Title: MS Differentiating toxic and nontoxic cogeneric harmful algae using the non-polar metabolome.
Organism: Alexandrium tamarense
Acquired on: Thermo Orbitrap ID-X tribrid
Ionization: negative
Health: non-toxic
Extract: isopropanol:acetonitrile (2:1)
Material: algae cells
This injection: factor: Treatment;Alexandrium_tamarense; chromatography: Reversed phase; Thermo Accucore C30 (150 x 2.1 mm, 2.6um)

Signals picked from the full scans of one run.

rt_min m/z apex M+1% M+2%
2.58 685.407 1.4e5 - -
2.58 999.514 9.9e4 - -
2.58 485.433 9.5e4 - -
2.58 650.464 8.3e4 - -
2.58 653.381 8.1e4 - -
2.58 884.575 7.4e4 - -
2.59 1087.495 5.0e5 80 -
2.59 927.512 4.2e5 40 -
2.59 977.600 3.9e5 52 -
2.59 1856.032 3.9e5 101 68
2.59 655.421 2.3e5 51 -
2.59 681.413 1.7e5 - -
2.59 669.437 1.4e5 64 -
2.59 1712.961 1.3e5 - -
2.59 709.432 1.2e5 62 -
2.59 1091.578 1.1e5 - -
2.59 641.381 1.0e5 - -
2.59 698.404 9.3e4 - -
2.59 737.463 7.6e4 - -
2.59 731.474 7.4e4 - -
2.60 1685.942 2.7e5 102 67
2.60 990.507 2.4e5 43 -
2.60 882.559 2.1e5 55 -
2.60 831.488 1.4e5 63 -
2.61 767.451 4.1e5 42 -
2.61 573.355 2.5e5 - -
2.61 767.511 2.4e5 53 -
2.61 423.384 2.0e5 - -
2.61 810.516 1.7e5 65 -
2.61 785.448 1.5e5 - -
2.61 543.316 1.3e5 - -
2.61 1970.024 1.0e5 97 -
2.61 896.590 9.0e4 - -
2.61 483.418 8.8e4 - -
2.61 768.482 8.0e4 - -
2.61 869.575 7.6e4 69 -
2.61 481.013 7.4e4 - -
2.62 475.328 3.0e5 39 -
2.62 477.344 2.5e5 - -
2.62 1162.919 2.5e5 - -
2.62 619.345 2.3e5 - -
2.62 897.570 1.6e5 - -
2.62 855.559 1.4e5 - -
2.62 655.396 1.3e5 - -
2.62 1033.575 9.3e4 - -
2.62 505.011 9.2e4 - -
2.62 773.443 8.8e4 - -
2.62 1212.917 8.8e4 - -
2.62 1905.050 5.0e5 - -
2.62 499.322 2.1e5 - -
2.62 687.448 1.7e5 - -
2.62 1009.209 1.7e5 - -
2.62 453.395 9.4e4 - -
2.62 667.479 9.3e4 - -
2.62 453.331 9.1e4 - -
2.62 1802.063 8.0e4 - -
2.63 750.409 2.6e5 48 -
2.63 729.178 1.7e5 - -
2.63 773.448 1.5e5 66 -
2.63 723.484 8.1e4 - -
2.63 160.974 8.0e4 - -
2.63 886.554 7.6e4 - -
2.64 664.479 4.5e5 44 -
2.64 1014.535 2.2e5 94 -
2.64 667.396 9.8e4 - -
2.64 447.333 8.7e4 - -
2.65 1185.768 2.5e5 60 -
2.65 966.917 2.1e5 - -
2.65 984.261 2.0e5 - -
2.65 985.278 1.2e5 - -
2.65 967.907 1.0e5 - -
2.65 788.485 1.0e5 - -
2.65 869.451 9.7e4 - -
2.66 597.390 1.4e5 - -
2.66 992.483 1.2e5 - -
2.66 1665.958 1.2e5 - -
2.66 244.011 8.2e4 - -
2.67 992.522 5.0e5 47 21
2.67 902.549 2.0e5 62 -
2.67 755.474 1.7e5 - -
2.67 756.478 1.6e5 - -
2.67 255.233 1.6e5 - -
2.67 1896.040 1.6e5 110 -
2.67 1974.055 1.0e5 117 -
2.67 959.008 9.6e4 - -
2.67 673.344 7.4e4 - -
2.68 825.472 1.1e5 - -
2.68 1784.085 7.5e4 - -
2.69 465.305 2.3e5 - -
2.69 981.582 2.2e5 - -
2.69 748.429 2.1e5 39 -
2.69 837.548 1.9e5 66 -
2.69 672.487 1.3e5 - -
2.69 281.249 1.2e5 - -
2.69 987.532 1.2e5 - -
2.70 785.450 2.2e5 - -
2.70 687.448 1.5e5 - -
2.70 1017.471 1.0e5 - -
2.70 581.369 9.6e4 - -
2.70 686.411 9.3e4 - -
2.71 735.449 3.7e5 65 -
2.72 853.580 2.8e5 56 -
2.72 769.466 2.5e5 55 -
2.72 719.453 2.2e5 52 -
2.72 676.464 2.1e5 - -
2.72 669.458 1.7e5 - -
2.72 734.413 1.7e5 - -
2.72 943.613 1.1e5 - -
2.72 869.506 1.1e5 - -
2.72 653.427 1.0e5 - -
2.73 670.472 4.6e5 26 -
2.73 522.381 3.6e5 26 -
2.73 1295.822 3.4e5 - -
2.73 869.575 2.9e5 63 -
2.73 809.449 2.4e5 50 -
2.73 457.298 2.4e5 - -
2.73 853.477 2.1e5 61 -
2.73 1212.916 2.0e5 - -
2.73 1303.670 2.0e5 - -
2.73 156.981 1.5e5 - -
2.73 715.418 1.5e5 - -
2.73 839.520 1.4e5 - -
2.73 685.407 1.3e5 - -
2.73 576.430 1.3e5 - -
2.73 922.569 1.3e5 - -
2.73 736.404 1.2e5 - -
2.73 665.406 9.8e4 - -
2.73 905.531 9.7e4 - -
2.73 562.338 9.1e4 - -
2.73 629.380 8.9e4 - -
2.73 776.424 8.8e4 - -
2.73 684.431 8.1e4 - -
2.73 291.008 8.1e4 - -
2.73 841.580 4.6e5 54 -
2.73 780.521 3.8e5 - -
2.73 159.975 3.7e5 - -
2.73 732.434 3.2e5 - -
2.73 341.269 2.5e5 - -
2.73 668.511 2.5e5 42 -
2.73 913.601 2.1e5 - -
2.73 857.506 2.0e5 68 -
2.73 1023.224 1.4e5 - -
2.73 789.436 1.4e5 - -
2.73 856.599 1.1e5 - -
2.73 698.503 8.8e4 - -
2.73 669.412 7.6e4 - -
2.74 876.585 4.8e5 54 -
2.74 637.386 3.8e5 35 -
2.74 738.457 2.9e5 46 59
2.74 997.500 2.5e5 58 -
2.74 757.466 2.4e5 - -
2.74 1490.062 2.3e5 - -
2.75 507.222 3.3e5 - -
2.75 802.475 1.2e5 - -
2.75 759.482 1.2e5 - -
2.75 820.474 1.1e5 - -
2.76 818.083 3.2e5 - -
2.76 697.407 2.4e5 - -
2.76 1566.934 1.7e5 - -
2.76 1646.922 1.7e5 - -
2.76 213.015 8.0e4 - -
2.76 341.004 7.6e4 - -
2.77 804.925 3.5e5 - -
2.77 805.915 2.1e5 - -
2.77 819.098 1.7e5 - -
2.77 766.444 1.6e5 - -
2.77 1567.902 1.3e5 - -
2.77 1553.928 1.1e5 - -
2.77 1723.014 9.9e4 - -
2.78 1768.015 5.0e5 111 -
2.78 765.449 3.6e5 39 21
2.78 173.436 3.3e5 - -
2.78 882.461 2.2e5 - -
2.78 202.993 2.0e5 - -
2.78 851.564 1.8e5 - -
2.78 798.913 1.8e5 - -
2.78 509.277 1.7e5 - -
2.78 273.187 1.3e5 - -
2.78 1851.014 7.6e4 - -
2.79 623.452 3.5e5 35 -
2.79 858.574 2.3e5 - -
2.79 824.313 1.5e5 - -
2.79 457.402 1.4e5 - -
2.79 908.480 1.3e5 - -
2.79 799.892 9.3e4 - -
2.79 825.339 8.0e4 - -
2.80 737.464 4.6e5 40 -
2.80 923.447 2.0e5 - -
2.80 943.464 1.7e5 - -
2.80 1645.920 1.7e5 - -
2.80 835.467 1.5e5 43 -
2.80 928.450 1.4e5 - -
2.80 783.506 1.4e5 - -
2.80 671.427 1.3e5 - -
2.80 1069.536 8.6e4 - -
2.81 800.533 3.8e5 65 -
2.81 721.469 3.5e5 50 -
2.81 683.428 2.9e5 - -
2.81 866.470 2.6e5 63 -
2.81 911.458 1.5e5 - -
